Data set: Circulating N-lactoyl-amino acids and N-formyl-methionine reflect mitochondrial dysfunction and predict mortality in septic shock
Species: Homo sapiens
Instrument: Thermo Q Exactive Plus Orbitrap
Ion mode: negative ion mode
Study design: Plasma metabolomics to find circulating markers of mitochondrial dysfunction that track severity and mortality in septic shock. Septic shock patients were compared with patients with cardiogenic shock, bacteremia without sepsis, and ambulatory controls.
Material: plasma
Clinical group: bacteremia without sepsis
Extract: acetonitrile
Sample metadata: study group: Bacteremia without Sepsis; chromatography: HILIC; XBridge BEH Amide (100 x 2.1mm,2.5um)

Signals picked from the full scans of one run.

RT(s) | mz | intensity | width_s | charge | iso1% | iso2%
491 | 185.091 | 1.8e5 | 17 | 1 | 9 | -
491 | 333.080 | 8.8e4 | 11 | - | - | -
491 | 241.087 | 4.3e4 | 17 | - | - | -
491 | 114.936 | 4.3e4 | 221 | - | - | -
491 | 197.093 | 3.8e4 | 49 | - | - | -
491 | 241.118 | 2.8e4 | 17 | - | - | -
492 | 227.102 | 2.6e5 | 26 | 1 | 10 | -
492 | 229.081 | 6.1e4 | 17 | - | - | -
492 | 309.105 | 4.3e4 | 19 | - | - | -
492 | 325.162 | 3.8e4 | 13 | - | - | -
492 | 247.167 | 3.5e4 | 10 | - | - | -
492 | 96.978 | 2.9e4 | 141 | - | - | -
492 | 143.083 | 2.4e4 | 20 | - | - | -
492 | 150.031 | 2.3e4 | 99 | - | - | -
492 | 281.031 | 2.3e4 | 20 | - | - | -
494 | 145.104 | 8.1e4 | 12 | - | - | -
494 | 145.094 | 7.7e4 | 10 | - | - | -
494 | 134.047 | 4.4e4 | 335 | - | - | -
494 | 122.036 | 4.1e4 | 212 | - | - | -
494 | 349.098 | 4.0e4 | 17 | - | - | -
494 | 203.057 | 3.0e4 | 21 | - | - | -
494 | 343.101 | 2.8e4 | 12 | - | - | -
494 | 192.088 | 2.7e4 | 81 | - | - | -
494 | 178.072 | 2.5e4 | 92 | - | - | -
494 | 512.082 | 2.4e4 | 29 | - | - | -
495 | 265.057 | 1.5e5 | 19 | - | - | -
495 | 243.075 | 4.0e4 | 16 | - | - | -
495 | 253.079 | 3.0e4 | 34 | - | - | -
495 | 201.027 | 2.8e4 | 99 | - | - | -
496 | 397.041 | 4.2e4 | 20 | - | - | -
496 | 385.017 | 2.6e4 | 19 | - | - | -
497 | 251.042 | 4.2e4 | 37 | - | - | -
497 | 145.051 | 3.9e4 | 117 | - | - | -
497 | 333.066 | 3.0e4 | 20 | - | - | -
500 | 347.061 | 5.2e4 | 22 | - | - | -
500 | 256.961 | 3.3e4 | 79 | - | - | -
501 | 161.093 | 2.9e4 | 19 | - | - | -
502 | 172.966 | 2.4e4 | 11 | - | - | -
506 | 433.026 | 3.3e4 | 64 | - | - | -
507 | 232.925 | 3.2e5 | 85 | - | - | -
